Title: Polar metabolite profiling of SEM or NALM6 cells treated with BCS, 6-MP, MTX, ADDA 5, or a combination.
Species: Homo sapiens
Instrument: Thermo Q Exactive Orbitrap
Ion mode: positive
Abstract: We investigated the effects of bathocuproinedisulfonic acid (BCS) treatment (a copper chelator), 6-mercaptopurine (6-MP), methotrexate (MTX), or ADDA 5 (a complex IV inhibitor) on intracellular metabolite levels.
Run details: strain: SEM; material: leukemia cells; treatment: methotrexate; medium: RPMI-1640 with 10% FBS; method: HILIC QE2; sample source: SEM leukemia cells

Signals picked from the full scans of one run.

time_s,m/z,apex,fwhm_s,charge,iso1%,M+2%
189,90.055,3.4e5,12,-,-,-
189,168.066,2.8e5,16,-,-,-
189,174.076,2.4e5,16,-,-,-
189,141.102,1.7e5,38,-,-,-
189,135.081,1.7e5,43,-,-,-
189,210.087,1.6e5,7,-,-,-
189,144.982,1.5e5,37,-,-,-
189,163.112,1.5e5,22,-,-,-
189,237.098,1.4e5,19,-,-,-
189,193.128,1.3e5,24,-,-,-
191,141.066,7.5e5,28,-,-,-
191,120.066,5.8e5,21,-,-,-
191,142.061,5.8e5,27,-,-,-
191,100.112,5.8e5,22,-,-,-
191,170.117,5.3e5,15,-,-,-
191,104.071,4.4e5,19,-,-,-
191,207.124,2.9e5,33,-,-,-
191,196.108,2.4e5,19,-,-,-
191,124.040,2.1e5,92,-,-,-
191,193.072,1.7e5,40,-,-,-
191,246.097,1.6e5,13,-,-,-
191,250.129,1.5e5,63,-,-,-
191,162.066,1.3e5,10,-,-,-
192,126.066,1.3e6,94,-,-,-
192,181.108,1.3e6,95,-,-,-
192,155.093,1.2e6,102,-,-,-
192,154.097,1.1e6,46,-,-,-
192,128.082,1.1e6,38,-,-,-
192,169.108,1.0e6,33,-,-,-
192,109.076,9.9e5,35,-,-,-
192,124.051,9.6e5,13,-,-,-
192,117.066,9.4e5,22,-,-,-
192,152.082,8.7e5,67,-,-,-
192,130.098,8.1e5,34,-,-,-
192,183.124,7.1e5,40,-,-,-
192,164.093,6.9e5,102,-,-,-
192,144.077,6.1e5,35,-,-,-
192,141.077,6.1e5,28,-,-,-
192,170.092,6.0e5,19,-,-,-
192,193.108,5.9e5,30,-,-,-
192,131.081,4.7e5,18,-,-,-
192,168.113,4.6e5,28,-,-,-
192,164.082,4.6e5,36,-,-,-
192,195.088,4.5e5,66,-,-,-
192,222.135,4.4e5,12,-,-,-
192,199.119,4.3e5,118,-,-,-
192,144.113,4.1e5,16,-,-,-
192,210.135,4.1e5,13,-,-,-
192,191.093,3.9e5,10,-,-,-
192,233.150,3.8e5,12,-,-,-
192,98.075,3.6e5,16,-,-,-
192,172.072,3.5e5,28,-,-,-
192,185.103,3.5e5,10,-,-,-
192,168.077,3.4e5,35,-,-,-
192,209.103,3.4e5,18,-,-,-
192,150.066,3.2e5,25,-,-,-
192,236.114,3.1e5,15,-,-,-
192,169.145,3.1e5,28,-,-,-
192,143.101,3.0e5,27,-,-,-
192,145.097,2.8e5,19,-,-,-
192,141.113,2.8e5,21,-,-,-
192,205.108,2.7e5,22,-,-,-
192,180.077,2.6e5,18,-,-,-
192,249.145,2.6e5,13,-,-,-
192,210.098,2.5e5,18,-,-,-
192,232.119,2.4e5,40,-,-,-
192,200.103,2.4e5,12,-,-,-
192,142.123,2.4e5,30,-,-,-
192,172.108,2.3e5,19,-,-,-
192,248.114,2.2e5,16,-,-,-
192,227.114,2.2e5,12,-,-,-
192,252.109,2.2e5,16,-,-,-
192,127.061,2.1e5,12,-,-,-
192,263.125,2.0e5,31,-,-,-
192,221.103,2.0e5,16,-,-,-
192,211.082,1.9e5,44,-,-,-
192,212.114,1.9e5,36,-,-,-
192,160.072,1.9e5,9,-,-,-
192,240.109,1.9e5,31,-,-,-
192,266.124,1.8e5,9,-,-,-
192,201.098,1.7e5,16,-,-,-
192,275.124,1.6e5,21,-,-,-
192,166.061,1.6e5,30,-,-,-
192,265.140,1.5e5,9,-,-,-
192,150.055,1.4e5,9,-,-,-
192,147.092,1.4e5,51,-,-,-
194,202.109,1.4e6,115,-,-,-
194,73.076,8.5e5,6,-,-,-
194,102.066,7.5e5,13,-,-,-
194,176.093,7.2e5,75,-,-,-
194,194.140,6.6e5,13,-,-,-
194,132.065,4.6e5,19,-,-,-
194,219.135,4.1e5,31,-,-,-
194,159.076,3.9e5,24,-,-,-
194,130.061,3.2e5,21,-,-,-
194,184.108,2.9e5,19,-,-,-
194,113.107,2.8e5,37,-,-,-
194,199.082,2.4e5,12,-,-,-
194,198.087,2.2e5,22,-,-,-
194,157.108,2.1e5,16,-,-,-
194,212.103,2.1e5,10,-,-,-
194,162.090,1.9e5,218,-,-,-
194,174.090,1.8e5,22,-,-,-
194,116.071,1.6e5,66,-,-,-
194,157.072,1.5e5,9,-,-,-
194,133.061,1.5e5,56,-,-,-
194,113.082,1.4e5,10,-,-,-
194,152.093,1.4e5,9,-,-,-
194,187.071,1.4e5,12,-,-,-
194,230.103,1.4e5,7,-,-,-
195,311.073,5.4e5,16,-,-,-
195,266.113,3.6e5,19,-,-,-
195,124.096,2.7e5,28,-,-,-
195,498.879,2.5e5,24,-,-,-
195,239.102,2.2e5,15,-,-,-
195,172.060,1.7e5,13,-,-,-
195,344.116,1.6e5,16,-,-,-
195,160.087,1.3e5,16,-,-,-
197,205.119,2.2e5,30,-,-,-
197,254.113,1.3e5,25,-,-,-
198,124.071,2.1e5,59,-,-,-
198,124.099,2.1e5,35,-,-,-
200,147.076,2.4e5,15,-,-,-
203,289.091,9.0e5,12,-,-,-
203,126.055,6.0e5,12,-,-,-
203,172.141,1.3e5,28,-,-,-
204,127.039,1.6e6,10,-,-,-
204,124.082,1.6e6,18,-,-,-
204,139.087,1.1e6,10,-,-,-
204,207.074,5.5e5,13,-,-,-
204,154.990,3.7e5,27,-,-,-
204,203.104,2.2e5,63,-,-,-
204,343.130,2.2e5,12,-,-,-
204,108.068,2.0e5,16,-,-,-
204,137.090,1.9e5,116,-,-,-
204,110.060,1.8e5,12,-,-,-
204,207.135,1.7e5,6,-,-,-
204,311.087,1.7e5,18,-,-,-
204,72.044,1.7e5,56,-,-,-
204,442.912,1.7e5,12,-,-,-
204,273.108,1.6e5,25,-,-,-
204,108.044,1.3e5,12,-,-,-
206,185.103,3.4e5,15,-,-,-
206,139.070,1.4e5,18,-,-,-
207,82.053,1.3e6,16,-,-,-
207,107.060,1.2e6,12,-,-,-
207,99.068,6.2e5,13,-,-,-
207,663.452,2.0e5,12,-,-,-
207,105.045,1.7e5,13,-,-,-
207,470.032,1.6e5,12,-,-,-
207,794.603,1.3e5,7,-,-,-
209,288.071,1.4e6,15,-,-,-
209,232.154,1.2e6,22,-,-,-
209,306.081,1.2e6,15,-,-,-
209,878.876,9.7e5,13,-,-,-
209,121.076,8.1e5,10,-,-,-
209,152.071,7.6e5,12,-,-,-
209,373.123,6.7e5,16,-,-,-
209,482.905,6.5e5,16,-,-,-
209,445.108,6.3e5,31,-,-,-
209,120.068,6.1e5,10,-,-,-
209,142.050,5.8e5,16,-,-,-
209,703.573,5.6e5,10,-,-,-
209,910.848,4.2e5,13,-,-,-
209,165.066,3.7e5,18,-,-,-
209,329.097,3.7e5,15,-,-,-
209,880.873,3.6e5,7,-,-,-
209,193.078,3.4e5,18,-,-,-
209,808.583,3.3e5,13,-,-,-
209,134.060,2.6e5,15,-,-,-
209,86.073,2.3e5,10,-,-,-
209,206.066,2.2e5,22,-,-,-
209,912.846,2.2e5,10,-,-,-
209,783.570,2.1e5,9,-,-,-
209,121.040,2.1e5,29,-,-,-
209,269.113,2.0e5,12,-,-,-
209,218.066,1.9e5,12,-,-,-
209,747.608,1.7e5,12,-,-,-
209,474.008,1.7e5,16,-,-,-
209,284.124,1.6e5,18,-,-,-
209,548.010,1.5e5,7,-,-,-
209,118.065,1.5e5,19,-,-,-
209,480.948,1.3e5,10,-,-,-
212,100.059,1.5e5,18,-,-,-
212,127.061,1.3e5,13,-,-,-
213,279.058,4.5e5,22,-,-,-
213,289.074,1.4e5,13,-,-,-
214,466.907,7.8e5,15,-,-,-
214,86.084,7.2e5,16,-,-,-
214,879.878,4.5e5,18,-,-,-
214,905.892,3.0e5,13,-,-,-
214,144.065,2.0e5,51,-,-,-
214,133.079,2.0e5,49,-,-,-
214,157.170,1.9e5,51,-,-,-
214,323.104,1.8e5,7,-,-,-
214,270.096,1.6e5,16,-,-,-
214,446.111,1.6e5,13,-,-,-
214,130.159,1.5e5,22,-,-,-
214,161.096,1.4e5,19,-,-,-
214,269.076,1.3e5,18,-,-,-
217,203.112,1.6e5,45,-,-,-
219,131.034,1.3e6,7,-,-,-
219,114.068,4.7e5,9,-,-,-
219,269.046,3.7e5,9,-,-,-
219,115.039,2.5e5,19,-,-,-
219,263.125,1.6e5,22,-,-,-
219,187.071,1.4e5,16,-,-,-
219,124.022,1.3e5,29,-,-,-
220,120.056,5.1e5,136,-,-,-
220,256.130,1.3e5,15,-,-,-
222,191.129,2.8e5,15,-,-,-
222,245.151,2.5e5,41,-,-,-
222,224.150,2.0e5,9,-,-,-
222,274.140,1.9e5,13,-,-,-
222,221.114,1.7e5,51,-,-,-
222,173.082,1.6e5,13,-,-,-
222,163.061,1.4e5,16,-,-,-
222,277.140,1.3e5,17,-,-,-
223,190.109,1.4e6,47,1,11,-
223,100.087,1.3e6,20,-,-,-
223,194.140,9.9e5,9,-,-,-
223,127.086,9.3e5,32,-,-,-
223,167.129,7.0e5,39,-,-,-
223,359.108,5.6e5,31,-,-,-
223,99.068,5.3e5,7,-,-,-
223,186.076,4.9e5,25,-,-,-
223,114.102,4.9e5,16,-,-,-
223,180.124,4.8e5,23,-,-,-
223,229.119,4.5e5,20,-,-,-
223,155.129,4.3e5,9,-,-,-
223,875.917,4.0e5,17,-,-,-
223,260.113,3.0e5,29,-,-,-
223,177.066,2.9e5,34,-,-,-
223,150.055,2.4e5,38,-,-,-
223,207.135,2.0e5,20,-,-,-
223,208.083,1.6e5,51,-,-,-
223,211.071,1.6e5,20,-,-,-
225,150.102,1.1e6,47,-,-,-
225,208.119,9.4e5,47,-,-,-
225,204.124,9.0e5,44,-,-,-
225,177.113,8.1e5,32,-,-,-
225,231.135,7.1e5,16,-,-,-
225,233.151,6.9e5,7,-,-,-
225,206.140,6.6e5,13,-,-,-
225,148.087,6.4e5,130,-,-,-
225,175.098,5.8e5,52,-,-,-
225,217.119,4.6e5,23,-,-,-
225,249.145,4.3e5,10,-,-,-
225,247.130,3.8e5,12,-,-,-
225,235.130,3.5e5,9,-,-,-
225,243.135,3.5e5,34,-,-,-
225,123.092,3.3e5,22,-,-,-
225,234.134,2.7e5,51,-,-,-
225,259.129,2.5e5,29,-,-,-
225,171.124,2.4e5,16,-,-,-
225,200.093,2.2e5,112,-,-,-
225,270.145,2.2e5,12,-,-,-
225,265.140,1.9e5,44,-,-,-
225,213.160,1.7e5,174,-,-,-
225,185.140,1.6e5,13,-,-,-
225,113.082,1.4e5,16,-,-,-
225,163.050,1.3e5,16,-,-,-
226,124.124,4.3e5,22,-,-,-
226,262.092,2.7e5,47,-,-,-
226,341.097,2.5e5,28,-,-,-
226,202.071,2.1e5,39,-,-,-
226,797.621,1.3e5,10,-,-,-
228,168.065,8.6e5,17,-,-,-
228,199.027,1.9e5,16,-,-,-
228,159.067,1.3e5,82,-,-,-
229,124.051,1.3e6,9,-,-,-
229,335.105,1.1e6,28,1,22,-
229,243.097,1.1e6,34,1,17,-
229,195.076,1.1e6,31,-,-,-
229,873.920,1.0e6,6,1,51,-
229,761.586,9.9e5,13,-,-,-
229,788.614,9.1e5,13,1,56,-
229,324.016,6.8e5,13,-,-,-
229,174.076,5.7e5,19,-,-,-
229,342.027,5.0e5,15,-,-,-
229,72.068,5.0e5,19,-,-,-
229,96.068,4.8e5,13,-,-,-
229,787.602,4.4e5,12,-,-,-
229,271.092,4.2e5,12,-,-,-
229,120.068,3.7e5,16,-,-,-
229,449.968,3.0e5,12,-,-,-
229,105.045,2.5e5,22,-,-,-
229,196.060,2.4e5,17,-,-,-
229,86.073,2.3e5,9,-,-,-
229,808.583,2.1e5,10,-,-,-
229,428.951,2.1e5,29,-,-,-
229,174.089,1.9e5,44,-,-,-
229,108.068,1.8e5,59,-,-,-
229,246.060,1.6e5,33,-,-,-
229,442.912,1.5e5,16,-,-,-
229,130.159,1.4e5,9,-,-,-
230,76.039,1.7e6,12,-,-,-
230,99.079,1.5e6,16,-,-,-
230,87.055,1.4e6,19,-,-,-
230,107.060,1.4e6,9,-,-,-
230,82.053,1.3e6,22,-,-,-
230,814.932,7.0e5,7,-,-,-
230,96.056,5.6e5,15,-,-,-
230,99.068,5.0e5,17,-,-,-
230,150.085,3.8e5,16,-,-,-
230,846.903,3.5e5,19,-,-,-
230,133.076,3.2e5,9,-,-,-
230,306.006,3.1e5,7,-,-,-
230,359.053,2.2e5,17,-,-,-
230,474.009,2.0e5,15,-,-,-
230,816.931,2.0e5,13,-,-,-
230,150.128,1.8e5,26,-,-,-
230,167.112,1.6e5,72,-,-,-
232,119.081,1.5e6,12,-,-,-
232,86.084,5.7e5,22,-,-,-
232,197.123,1.4e5,20,-,-,-
233,154.050,5.0e5,17,-,-,-
233,255.097,4.6e5,32,-,-,-
233,86.072,2.4e5,18,-,-,-
233,415.097,2.0e5,22,-,-,-
236,176.106,2.2e5,25,-,-,-
238,230.066,4.4e5,19,-,-,-
238,261.145,1.6e5,20,-,-,-
238,140.034,1.3e5,16,-,-,-
239,232.081,1.7e6,16,-,-,-
239,252.108,2.8e5,33,-,-,-
241,170.092,7.1e5,7,-,-,-
241,126.093,5.5e5,130,-,-,-
241,100.112,5.0e5,35,-,-,-
241,103.050,3.1e5,22,-,-,-
241,126.087,2.4e5,57,-,-,-
241,200.103,2.4e5,16,-,-,-
241,100.076,2.2e5,12,-,-,-
241,207.088,2.1e5,59,-,-,-
241,199.083,2.0e5,36,-,-,-
241,250.129,1.6e5,26,-,-,-
241,127.061,1.5e5,12,-,-,-
241,263.125,1.5e5,22,-,-,-
241,147.077,1.5e5,19,-,-,-
242,161.082,1.5e6,129,-,-,-
242,233.114,2.4e5,89,-,-,-
242,208.155,1.6e5,18,-,-,-
242,218.140,1.5e5,10,-,-,-
242,201.098,1.4e5,12,-,-,-
244,104.071,1.2e6,22,-,-,-
244,184.072,4.0e5,22,-,-,-
244,258.108,1.7e5,20,-,-,-
244,211.053,1.5e5,19,-,-,-
244,140.016,1.5e5,31,-,-,-
245,171.076,7.0e5,41,-,-,-
245,174.090,1.6e5,19,-,-,-
245,226.130,1.5e5,12,-,-,-
245,169.097,1.5e5,10,-,-,-
245,306.263,1.4e5,38,-,-,-
247,124.051,9.7e5,7,-,-,-
247,116.082,8.3e5,22,-,-,-
247,102.066,7.8e5,9,-,-,-
247,74.096,7.2e5,15,-,-,-
247,75.055,6.0e5,16,-,-,-
247,89.071,5.8e5,16,-,-,-
247,100.050,5.6e5,16,-,-,-
247,101.107,5.4e5,13,-,-,-
247,86.060,5.4e5,22,-,-,-
247,131.081,5.2e5,26,-,-,-
247,108.056,4.1e5,19,-,-,-
247,100.039,3.5e5,15,-,-,-
247,171.088,3.4e5,19,-,-,-
247,169.072,3.4e5,49,-,-,-
247,145.097,3.2e5,33,-,-,-
247,172.108,2.5e5,32,-,-,-
247,133.079,2.2e5,68,-,-,-
247,113.082,2.0e5,17,-,-,-
247,132.077,1.6e5,32,-,-,-
247,198.099,1.4e5,17,-,-,-
248,124.083,1.1e6,10,-,-,-
248,72.044,1.6e5,23,-,-,-
249,272.999,3.1e5,36,-,-,-
249,126.085,2.4e5,17,-,-,-
249,179.027,2.3e5,15,-,-,-
249,256.130,1.4e5,15,-,-,-
249,270.146,1.4e5,22,-,-,-
251,133.063,1.6e5,17,-,-,-
252,448.976,1.4e6,29,-,-,-
252,788.614,5.2e5,19,-,-,-
252,258.073,2.5e5,61,-,-,-
252,412.936,2.4e5,35,-,-,-
252,215.066,1.7e5,46,-,-,-
252,124.022,1.6e5,59,-,-,-
254,130.050,5.8e5,14,-,-,-
254,139.050,5.7e5,29,-,-,-
254,157.097,5.1e5,28,-,-,-
254,144.085,4.8e5,19,-,-,-
254,303.070,2.4e5,28,-,-,-
254,163.050,1.4e5,84,-,-,-
254,162.103,1.3e5,26,-,-,-
254,250.093,1.3e5,10,-,-,-
255,162.076,4.0e5,41,-,-,-
255,446.010,3.4e5,13,-,-,-
255,112.039,2.8e5,42,-,-,-
255,428.950,2.2e5,16,-,-,-
